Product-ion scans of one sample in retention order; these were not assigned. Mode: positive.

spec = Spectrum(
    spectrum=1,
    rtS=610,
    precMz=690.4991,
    ms2={129.9862: 17, 254.9899: 16, 266.8903: 13, 283.2701: 16, 346.0015: 12, 347.1751: 15, 354.8347: 12, 360.0529: 15, 363.0247: 16, 363.9953: 18, 364.0408: 12, 386.9578: 18, 398.9009: 12, 427.2521: 15, 431.2113: 15, 435.8776: 23, 444.2999: 12, 451.8555: 14, 455.1034: 14, 500.2777: 19, 506.8417: 14, 524.1875: 13, 530.8327: 15, 551.3286: 12, 590.4435: 21, 629.5272: 13, 643.0654: 14, 645.4478: 14, 663.4553: 18, 674.4827: 12, 684.8303: 13, 686.4393: 50, 687.0541: 12, 687.4458: 100, 688.4429: 48, 688.9422: 17}
)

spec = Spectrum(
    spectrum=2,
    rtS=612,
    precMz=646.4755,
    ms2={89.0614: 84, 91.9941: 54, 117.0923: 73, 142.9342: 51, 172.9864: 52, 175.1271: 49, 221.1180: 52, 227.2063: 68, 271.8414: 51, 284.0405: 52, 284.8119: 59, 291.8961: 75, 293.9893: 56, 320.8788: 70, 345.2365: 51, 346.1497: 52, 346.3088: 52, 435.2635: 55, 436.2556: 59, 436.3678: 63, 442.2737: 75, 457.9631: 77, 499.4866: 49, 532.3093: 52, 533.3053: 66, 560.5079: 54, 561.1343: 77, 562.4008: 100, 579.4545: 58, 587.5482: 54, 593.3514: 49, 625.3137: 54, 631.8997: 49, 643.5183: 69, 644.2765: 51, 644.4564: 77}
)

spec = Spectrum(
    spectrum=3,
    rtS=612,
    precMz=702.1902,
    ms2={149.0424: 12, 149.0596: 9, 167.0611: 8, 207.0350: 11, 223.0650: 92, 224.0610: 18, 225.0414: 27, 267.0030: 39, 268.9929: 10, 268.9981: 12, 281.0524: 30, 283.0473: 12, 285.0101: 36, 297.0815: 13, 298.0821: 10, 299.0622: 45, 300.0621: 9, 341.0164: 29, 342.0185: 13, 343.0256: 9, 355.0716: 100, 356.0740: 33, 357.0667: 24, 358.0649: 9, 359.0288: 39, 360.0314: 9, 361.0258: 10, 371.1042: 39, 372.1007: 19, 373.1025: 16, 429.0839: 28, 431.0887: 12, 445.1180: 9, 446.1120: 11, 504.1050: 8, 519.2580: 9}
)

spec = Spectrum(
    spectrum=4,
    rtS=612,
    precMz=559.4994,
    ms2={129.9850: 4, 465.7326: 4, 519.2665: 9, 557.4375: 100}
)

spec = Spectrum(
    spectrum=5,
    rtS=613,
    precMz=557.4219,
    ms2={97.0594: 62, 119.0631: 73, 123.9998: 85, 129.9873: 62, 133.0776: 63, 152.8702: 69, 186.9901: 59, 221.1419: 50, 229.0567: 62, 236.9454: 51, 245.8866: 51, 282.2694: 51, 304.9148: 100, 318.8555: 59, 321.9201: 56, 322.9148: 76, 324.9205: 51, 346.3091: 58, 346.7941: 54, 360.8388: 53, 379.8408: 60, 394.8529: 55, 395.2086: 51, 395.4023: 53, 403.2942: 67, 458.4658: 56, 473.3426: 90, 475.3083: 76, 475.3387: 51, 477.1917: 56, 478.8568: 79, 479.9018: 53, 496.8685: 53, 537.4698: 55, 538.2723: 60, 555.4710: 53}
)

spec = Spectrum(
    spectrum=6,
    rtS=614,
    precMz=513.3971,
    ms2={63.9970: 45, 92.0550: 43, 104.9849: 48, 147.0929: 81, 164.9175: 47, 169.1865: 56, 184.8895: 100, 186.0883: 45, 186.9901: 44, 205.1995: 52, 213.0700: 46, 214.0697: 42, 215.7634: 44, 238.8624: 40, 253.1297: 41, 254.9585: 37, 266.8998: 54, 267.9345: 46, 268.9940: 35, 269.1044: 44, 277.2485: 58, 291.6960: 35, 311.3160: 43, 342.2615: 45, 348.9563: 52, 348.9898: 42, 349.0678: 54, 358.2784: 38, 367.1973: 35, 374.1613: 37, 416.1946: 47, 430.6670: 55, 490.3079: 46, 493.4480: 37, 510.8392: 74, 511.3866: 42}
)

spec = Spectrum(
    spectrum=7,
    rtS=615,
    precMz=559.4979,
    ms2={82.9053: 20, 100.1079: 16, 129.9846: 20, 174.8248: 15, 211.9945: 19, 212.9800: 16, 223.0682: 17, 241.0062: 15, 250.8916: 17, 252.0552: 17, 271.1863: 20, 293.9998: 15, 295.7480: 18, 312.1481: 25, 323.1414: 17, 331.1330: 17, 335.9304: 26, 348.1507: 19, 365.2071: 18, 368.1543: 30, 370.8147: 16, 371.1555: 16, 395.1729: 17, 433.7262: 15, 473.3572: 22, 494.5706: 16, 496.8728: 15, 502.4736: 18, 516.3687: 26, 519.2693: 16, 521.3103: 19, 550.7496: 16, 555.3324: 20, 556.9174: 16, 557.2480: 20, 557.4342: 100}
)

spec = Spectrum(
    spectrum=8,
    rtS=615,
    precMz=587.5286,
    ms2={134.0865: 51, 160.0608: 75, 221.1123: 41, 227.1226: 46, 233.9338: 52, 279.1954: 40, 282.2841: 69, 283.2776: 54, 284.8218: 57, 294.1259: 54, 301.0517: 45, 302.1223: 43, 303.2916: 41, 306.9144: 66, 308.2862: 53, 331.2162: 42, 335.2127: 45, 359.7893: 52, 360.8953: 43, 366.8163: 41, 366.9229: 58, 401.1127: 54, 406.2667: 51, 424.2083: 42, 427.2363: 42, 465.4151: 48, 480.4208: 48, 482.0518: 57, 487.3402: 49, 505.0041: 48, 506.3188: 59, 507.4380: 43, 519.2354: 53, 561.9265: 49, 584.4117: 59, 585.5209: 100}
)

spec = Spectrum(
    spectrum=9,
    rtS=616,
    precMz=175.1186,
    ms2={119.0601: 7, 131.0619: 35, 132.0682: 100, 133.0733: 5, 145.0743: 20, 146.0844: 7, 147.0938: 5, 159.0883: 11, 160.0968: 7, 173.1095: 6}
)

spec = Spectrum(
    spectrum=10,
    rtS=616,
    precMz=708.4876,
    ms2={176.0997: 7, 235.0575: 6, 284.2553: 5, 298.0849: 10, 312.7140: 5, 327.0854: 6, 341.1367: 6, 344.1772: 5, 363.1693: 5, 383.1460: 8, 394.9793: 5, 399.1517: 6, 439.2081: 27, 440.2084: 5, 477.1048: 6, 495.2640: 53, 496.2713: 18, 497.2812: 16, 543.4472: 11, 551.3270: 100, 551.4625: 5, 552.3262: 55, 590.2753: 5, 590.6763: 5, 607.1196: 5, 607.3864: 77, 608.1049: 5, 608.3959: 36, 609.3979: 12, 663.4507: 73, 664.4509: 26, 665.4582: 13, 668.1156: 5, 686.4303: 5, 705.4193: 6, 708.4894: 7}
)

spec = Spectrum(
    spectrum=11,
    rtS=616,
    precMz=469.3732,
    ms2={92.0896: 36, 147.0094: 93, 151.1466: 83, 165.1320: 69, 182.8931: 69, 184.8931: 85, 185.8849: 93, 186.9900: 74, 190.0891: 45, 202.0526: 78, 203.0658: 76, 222.9821: 60, 255.2348: 71, 256.9851: 97, 266.1408: 69, 284.8222: 69, 292.1444: 100, 294.0748: 48, 309.1200: 62, 310.1172: 36, 315.1839: 83, 323.1629: 47, 330.1278: 66, 335.2674: 38, 339.0208: 74, 361.1862: 57, 385.1571: 62, 385.1884: 66, 386.1685: 88, 387.1656: 40, 387.2517: 88, 428.3015: 53, 430.3163: 43, 467.2272: 86}
)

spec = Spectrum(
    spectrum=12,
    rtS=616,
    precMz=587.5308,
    ms2={129.9896: 51, 165.1295: 55, 173.0964: 68, 199.1741: 65, 215.0338: 51, 251.0113: 47, 264.9095: 51, 283.2863: 47, 300.3207: 50, 323.1629: 45, 337.9306: 58, 338.9146: 47, 342.8246: 51, 359.2049: 44, 381.1635: 49, 383.3173: 64, 406.3429: 42, 415.8620: 51, 420.3264: 49, 425.1796: 45, 486.3881: 58, 503.3565: 63, 505.2768: 50, 506.2114: 60, 507.3305: 49, 519.2612: 45, 520.2711: 51, 544.3655: 68, 547.0039: 51, 553.3847: 45, 585.3710: 55, 585.4285: 44, 585.5230: 100, 585.6079: 50}
)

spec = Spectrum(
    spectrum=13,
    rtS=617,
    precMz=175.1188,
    ms2={119.0611: 9, 131.0609: 22, 132.0685: 100, 133.0732: 22, 145.0744: 14, 146.0834: 6, 159.0917: 4, 160.1011: 6}
)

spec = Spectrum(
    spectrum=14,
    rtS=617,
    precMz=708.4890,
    ms2={117.0861: 6, 213.0121: 5, 244.2805: 5, 273.8126: 5, 283.0432: 10, 298.8375: 5, 321.2357: 5, 343.0274: 5, 383.1408: 8, 419.2186: 4, 423.2304: 6, 439.1982: 8, 440.2076: 6, 451.1002: 5, 458.9901: 6, 471.9893: 4, 484.0582: 4, 495.2654: 75, 496.2674: 29, 497.2725: 11, 541.4238: 5, 549.5001: 5, 551.3262: 84, 552.3333: 29, 553.1298: 5, 553.3301: 5, 606.4490: 6, 607.2475: 5, 607.3885: 100, 608.3960: 37, 609.3994: 21, 643.5561: 5, 663.4501: 68, 664.4531: 49, 665.4619: 22, 670.4415: 5}
)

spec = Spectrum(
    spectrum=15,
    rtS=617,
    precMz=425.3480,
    ms2={104.9940: 47, 142.1225: 44, 147.0915: 67, 150.9561: 42, 175.0406: 46, 177.0511: 58, 184.8914: 93, 184.9834: 43, 227.0210: 48, 265.1752: 48, 287.1697: 33, 312.9640: 44, 317.1997: 28, 342.2066: 47, 343.0127: 39, 343.1416: 49, 343.2227: 68, 366.9080: 28, 375.0160: 44, 385.1720: 100, 420.7754: 38, 423.2074: 54}
)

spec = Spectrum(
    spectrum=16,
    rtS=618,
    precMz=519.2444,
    ms2={123.0452: 27, 140.9727: 26, 183.0116: 32, 184.8907: 31, 184.9834: 26, 207.1441: 28, 218.1126: 23, 226.8532: 28, 235.1400: 26, 251.1407: 35, 266.8974: 26, 267.2841: 32, 268.9447: 26, 285.8200: 28, 307.1359: 38, 307.8943: 22, 319.1754: 28, 328.0611: 23, 331.8755: 21, 358.2937: 32, 361.1848: 28, 363.1657: 30, 365.1770: 23, 367.1899: 23, 388.1526: 33, 411.2120: 26, 435.2726: 26, 439.3562: 21, 443.3123: 28, 475.3130: 22, 516.3600: 30, 516.4459: 38, 517.3640: 100, 517.4070: 45, 517.4677: 35}
)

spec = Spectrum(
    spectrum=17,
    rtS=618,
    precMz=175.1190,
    ms2={57.8973: 4, 74.0064: 4, 81.9358: 5, 107.0716: 4, 119.0587: 13, 120.0831: 5, 122.0963: 4, 122.9305: 4, 131.0609: 31, 132.0684: 100, 133.0714: 13, 145.0774: 19, 146.0822: 7, 158.0983: 7, 159.0940: 9, 160.1106: 7}
)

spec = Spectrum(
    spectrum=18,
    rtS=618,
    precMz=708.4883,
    ms2={163.1450: 6, 175.1091: 8, 184.8833: 6, 307.1133: 6, 308.1178: 6, 327.0786: 6, 331.8756: 5, 357.0565: 8, 362.0298: 5, 373.0931: 5, 383.1447: 6, 384.1201: 5, 439.2050: 20, 439.2687: 6, 451.0792: 5, 495.2644: 97, 496.2663: 34, 498.2747: 6, 523.3560: 5, 550.6801: 5, 551.3284: 100, 552.3284: 37, 553.3286: 13, 562.1722: 6, 565.5058: 5, 607.3891: 91, 608.3960: 57, 609.3986: 12, 610.4055: 5, 658.1769: 5, 663.4526: 80, 664.4562: 65, 665.4514: 16, 667.7668: 5, 705.3619: 6, 706.4944: 8}
)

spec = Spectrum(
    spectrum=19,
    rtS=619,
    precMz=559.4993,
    ms2={129.9874: 25, 133.0823: 11, 184.8888: 10, 192.1842: 11, 195.9656: 11, 207.8775: 10, 238.0182: 13, 287.8239: 8, 294.0001: 11, 301.0934: 8, 308.2958: 11, 315.1277: 11, 323.3098: 16, 329.1895: 11, 329.2544: 20, 344.9638: 15, 367.1862: 12, 371.1712: 11, 410.4019: 10, 419.2065: 14, 419.8459: 8, 420.8611: 8, 423.0055: 12, 477.3958: 10, 483.0176: 10, 497.0241: 10, 498.8834: 13, 499.3498: 9, 503.3437: 14, 510.1343: 14, 519.2569: 30, 541.3915: 11, 552.1650: 9, 557.2824: 11, 557.4385: 100}
)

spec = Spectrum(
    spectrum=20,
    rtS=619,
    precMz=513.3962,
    ms2={112.1260: 46, 127.1643: 67, 133.0891: 44, 150.1336: 62, 183.1568: 58, 184.8888: 46, 189.0570: 43, 190.9676: 63, 204.9006: 55, 213.0179: 45, 214.0116: 42, 229.0839: 58, 242.8683: 43, 253.7250: 51, 259.0199: 50, 268.9969: 42, 283.2907: 46, 293.0052: 53, 297.0903: 46, 346.8016: 58, 347.1943: 50, 347.9320: 46, 350.1909: 41, 350.9901: 52, 351.1482: 43, 387.2872: 46, 391.2576: 51, 415.3838: 50, 427.2982: 50, 447.3196: 50, 455.3250: 46, 510.8362: 45, 511.1990: 59, 511.3339: 100, 511.3744: 57, 511.4573: 46}
)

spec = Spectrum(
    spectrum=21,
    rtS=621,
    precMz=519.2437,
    ms2={84.0683: 39, 104.9953: 54, 129.9852: 49, 141.0507: 48, 147.0988: 50, 175.0381: 47, 185.9015: 34, 186.9993: 61, 230.9631: 52, 251.0431: 53, 269.2483: 32, 285.8505: 33, 307.1144: 47, 327.8128: 32, 335.1550: 43, 357.1490: 51, 359.1564: 37, 359.2281: 41, 363.1660: 50, 371.1676: 35, 372.1643: 36, 375.0586: 53, 385.1928: 39, 389.7922: 43, 410.0477: 37, 419.2314: 41, 437.2293: 35, 438.2734: 39, 447.1266: 33, 451.2357: 44, 458.0238: 35, 494.6509: 33, 497.0509: 44, 499.3056: 42, 516.6180: 37, 517.3719: 100}
)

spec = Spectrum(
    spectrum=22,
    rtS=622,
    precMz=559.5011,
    ms2={136.0488: 13, 175.0407: 13, 183.0278: 16, 184.7915: 24, 212.9455: 14, 212.9774: 15, 235.2194: 17, 249.2284: 16, 251.1471: 16, 282.2844: 13, 291.8763: 16, 306.9043: 17, 310.3138: 15, 311.9694: 15, 319.9113: 15, 321.1396: 18, 323.2348: 15, 338.9187: 17, 378.2037: 15, 393.2073: 18, 394.1779: 18, 395.2723: 14, 396.0222: 16, 416.1951: 16, 420.8489: 14, 438.8772: 14, 456.9008: 14, 466.8110: 17, 475.4303: 17, 476.3456: 18, 497.9068: 18, 516.3196: 18, 519.2608: 14, 539.3623: 14, 557.4374: 100, 557.5219: 27}
)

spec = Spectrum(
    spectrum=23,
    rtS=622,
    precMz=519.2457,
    ms2={129.0596: 30, 133.0915: 31, 142.9607: 31, 164.1499: 37, 239.1485: 35, 266.9040: 35, 268.2605: 35, 295.9302: 25, 335.2532: 23, 357.1500: 75, 363.1962: 19, 371.1637: 32, 375.2202: 20, 391.9702: 26, 397.1286: 43, 403.1988: 34, 413.3116: 20, 417.8031: 27, 432.9278: 24, 437.2457: 35, 437.3954: 28, 440.2738: 26, 440.3406: 36, 441.3217: 24, 459.3908: 40, 463.2860: 29, 480.2552: 33, 493.7181: 26, 503.2278: 23, 516.3964: 18, 517.1604: 18, 517.3651: 100}
)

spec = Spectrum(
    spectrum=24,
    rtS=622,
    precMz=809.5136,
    ms2={131.0674: 8, 132.0618: 7, 147.0920: 100, 148.0969: 18, 150.1255: 9, 186.1256: 10, 186.8924: 5, 235.8084: 10, 291.2143: 6, 309.1344: 7, 374.8737: 7, 467.3181: 6, 495.2967: 5, 516.8303: 6, 627.4202: 6, 650.4505: 8, 699.4278: 4, 703.4462: 5, 737.4975: 5, 750.5314: 5, 757.5317: 6, 771.4752: 5}
)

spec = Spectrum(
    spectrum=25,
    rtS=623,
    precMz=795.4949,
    ms2={129.9852: 10, 130.1553: 6, 132.9630: 9, 133.0768: 100, 133.1144: 8, 134.0801: 11, 135.0070: 5, 135.0787: 13, 136.1091: 9, 184.8834: 8, 186.9875: 10, 224.0586: 8, 228.9908: 6, 271.0491: 6, 297.0871: 9, 299.9869: 7, 307.8631: 8, 324.8599: 10, 355.0679: 9, 371.0947: 7, 436.2815: 10, 475.2785: 7, 520.0677: 6, 552.9926: 10, 611.2333: 9, 685.0767: 8, 685.4407: 7, 686.4166: 23, 687.4752: 6, 688.4468: 8, 688.9910: 7, 701.8859: 7, 718.4032: 10, 757.5262: 8, 787.0290: 10, 793.5808: 6}
)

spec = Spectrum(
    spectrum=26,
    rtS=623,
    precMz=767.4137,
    ms2={73.9858: 8, 100.1080: 7, 102.1297: 6, 108.0792: 15, 149.1365: 5, 157.0961: 10, 171.1399: 9, 226.9790: 7, 233.1773: 6, 244.1624: 6, 285.8032: 5, 291.2277: 6, 327.3303: 7, 352.2257: 7, 373.9885: 8, 396.0474: 5, 420.2086: 7, 441.3090: 5, 519.2832: 7, 543.6934: 6, 558.3219: 9, 641.6708: 8, 654.4426: 11, 661.4407: 6, 684.3146: 8, 685.2554: 6, 685.4290: 100, 686.4408: 55, 686.5381: 7, 686.6234: 5, 687.4421: 11, 687.7543: 6, 689.0220: 7, 727.5030: 6, 748.5059: 8, 765.5215: 6}
)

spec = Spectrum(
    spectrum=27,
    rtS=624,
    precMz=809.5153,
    ms2={58.8973: 8, 132.0656: 6, 135.0994: 6, 147.0925: 100, 148.0954: 23, 150.1275: 11, 151.1285: 9, 281.7366: 6, 396.9858: 6, 431.2742: 6, 478.3613: 8, 670.4414: 9, 704.4905: 4, 717.5077: 5, 728.5331: 9, 731.5967: 5, 748.4950: 6, 787.0063: 4}
)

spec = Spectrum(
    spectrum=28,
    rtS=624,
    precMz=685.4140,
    ms2={495.2663: 33, 496.2648: 100, 497.2752: 68, 552.3265: 72, 552.3593: 61, 553.3407: 70, 554.3469: 32, 608.3935: 62, 609.3976: 44, 664.4348: 31, 665.4637: 53}
)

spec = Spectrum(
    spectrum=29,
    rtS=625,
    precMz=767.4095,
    ms2={102.1328: 6, 103.1351: 5, 108.0835: 6, 175.0383: 6, 273.1652: 6, 658.9434: 6, 676.7700: 6, 684.3023: 5, 685.2077: 5, 685.4336: 100, 685.5066: 9, 686.2075: 4, 686.4374: 38, 686.5774: 5, 687.4360: 18, 687.5024: 4, 688.4305: 4, 689.4932: 5}
)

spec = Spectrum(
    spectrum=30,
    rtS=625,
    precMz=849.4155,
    ms2={73.0855: 4, 184.1165: 10, 186.1214: 10, 186.9987: 17, 188.1484: 6, 189.1449: 6, 271.9669: 6, 463.3081: 6, 508.7706: 5, 566.3440: 6, 646.5977: 6, 684.7081: 4, 685.4325: 100, 685.5357: 6, 686.4373: 40, 686.5699: 7, 687.4200: 19, 687.4811: 7, 688.4346: 5, 690.9873: 5, 703.5263: 4, 805.2483: 5, 818.7343: 7}
)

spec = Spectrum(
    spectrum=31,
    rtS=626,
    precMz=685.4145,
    ms2={439.2096: 27, 440.1993: 46, 496.2681: 40, 497.2705: 50, 498.2686: 62, 519.2604: 43, 550.6525: 30, 551.3200: 35, 552.3367: 100, 553.3344: 85, 562.8658: 26, 608.3931: 33, 609.3954: 76, 664.4554: 42, 665.4552: 42}
)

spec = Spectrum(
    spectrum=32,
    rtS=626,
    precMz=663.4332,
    ms2={227.1980: 5, 307.1133: 4, 308.1128: 4, 335.9495: 6, 383.1420: 10, 384.1382: 4, 438.3235: 5, 439.2061: 16, 440.2035: 8, 440.2189: 5, 468.5356: 7, 473.3256: 5, 491.7099: 4, 493.9613: 4, 495.2656: 100, 495.3665: 5, 496.2731: 40, 497.2712: 4, 498.2733: 6, 516.6633: 5, 520.2629: 5, 521.8743: 5, 538.3516: 4, 550.5638: 4, 551.0305: 5, 551.2733: 4, 551.3280: 48, 552.3343: 31, 573.2166: 5, 607.3943: 29, 607.5225: 5, 608.3930: 17, 609.3912: 4, 610.3978: 10, 614.9411: 4}
)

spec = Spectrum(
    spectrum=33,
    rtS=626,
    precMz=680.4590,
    ms2={439.2024: 23, 440.2073: 8, 495.2656: 87, 496.2686: 28, 497.2688: 5, 551.3281: 75, 552.3331: 37, 553.3323: 11, 607.3908: 100, 608.3918: 35, 609.4012: 5, 663.4525: 70, 664.4586: 35, 665.4620: 7}
)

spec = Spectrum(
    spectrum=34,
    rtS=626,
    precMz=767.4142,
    ms2={104.9872: 5, 108.0835: 9, 396.9584: 5, 628.2431: 5, 683.2617: 4, 685.4327: 100, 686.4385: 59, 686.5214: 6, 687.4393: 14, 688.4167: 5, 688.4956: 5, 691.5566: 4, 726.9674: 4}
)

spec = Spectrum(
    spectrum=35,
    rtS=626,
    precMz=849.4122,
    ms2={104.9912: 6, 119.0460: 6, 159.1093: 6, 186.1863: 4, 186.9924: 13, 189.1376: 7, 215.1450: 6, 318.9732: 5, 336.0111: 4, 419.7444: 5, 515.4346: 5, 519.2719: 6, 567.9631: 4, 577.0508: 6, 645.6417: 4, 685.3297: 4, 685.4323: 100, 686.0507: 5, 686.4362: 41, 687.4488: 15, 688.4537: 5, 690.0775: 5, 691.2272: 5}
)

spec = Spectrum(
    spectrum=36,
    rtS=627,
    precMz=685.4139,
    ms2={384.1284: 30, 496.2673: 100, 497.2724: 66, 499.2762: 30, 552.3289: 47, 553.3309: 32, 608.3844: 44, 609.3929: 42, 665.4603: 33, 683.6467: 29}
)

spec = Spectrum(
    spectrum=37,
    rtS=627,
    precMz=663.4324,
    ms2={185.1568: 7, 251.0496: 7, 254.9876: 9, 307.1171: 8, 327.0070: 7, 327.0790: 9, 333.0289: 13, 363.1678: 12, 383.1411: 27, 384.1479: 6, 439.2031: 75, 440.2103: 17, 441.2177: 13, 481.2280: 8, 490.4543: 8, 490.8595: 7, 495.2671: 100, 496.2710: 33, 496.3422: 10, 497.2757: 9, 497.3128: 7, 549.4169: 7, 549.5148: 10, 549.8760: 8, 550.7181: 8, 551.3289: 84, 552.2304: 6, 552.3279: 30, 552.4087: 7, 553.3297: 21, 579.4371: 7, 607.3911: 97, 608.3900: 24, 608.5230: 12, 609.4055: 6, 661.4553: 8}
)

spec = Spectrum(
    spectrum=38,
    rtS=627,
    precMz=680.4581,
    ms2={384.1484: 6, 439.2080: 22, 440.2116: 8, 495.2647: 85, 496.2694: 43, 497.2751: 5, 551.3296: 100, 552.3347: 54, 553.3375: 13, 607.3908: 95, 608.3928: 40, 609.3995: 11, 663.4547: 80, 664.4586: 40, 665.4597: 17, 666.4918: 5}
)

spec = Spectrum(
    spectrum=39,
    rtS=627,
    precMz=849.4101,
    ms2={71.9947: 5, 186.9957: 10, 189.1393: 4, 682.8463: 4, 685.1918: 5, 685.4343: 100, 686.0666: 4, 686.4385: 40, 687.4444: 24, 688.4285: 7}
)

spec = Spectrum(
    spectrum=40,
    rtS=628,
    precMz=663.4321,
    ms2={147.1237: 6, 162.9073: 9, 181.0568: 5, 207.9328: 6, 254.9919: 7, 269.0031: 5, 274.7528: 6, 297.0441: 8, 312.0027: 5, 339.0377: 6, 383.1455: 10, 384.1418: 13, 392.9847: 7, 432.9472: 6, 438.8337: 6, 439.2064: 56, 440.2145: 16, 467.0928: 6, 467.9915: 5, 478.3902: 6, 486.0493: 6, 486.8476: 7, 493.9152: 6, 495.2680: 86, 495.9546: 6, 496.2684: 34, 497.3461: 6, 506.0313: 6, 531.7079: 5, 551.3293: 100, 552.3428: 28, 576.2848: 6, 581.2697: 6, 607.3893: 30, 608.3984: 27, 661.5980: 5}
)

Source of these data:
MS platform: impact
Preparation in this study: Sea surface water extracted on C18 or carbon solid phase; aerosol collected as sea spray; injections of 5-20 uL; reversed-phase LC on Bruker maXis Impact QTOF.
Sample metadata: extract: C18 solid-phase filter; material: sea surface water; method: injection 20 uL
Data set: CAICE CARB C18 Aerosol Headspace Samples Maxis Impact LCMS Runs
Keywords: CAICE
Accession: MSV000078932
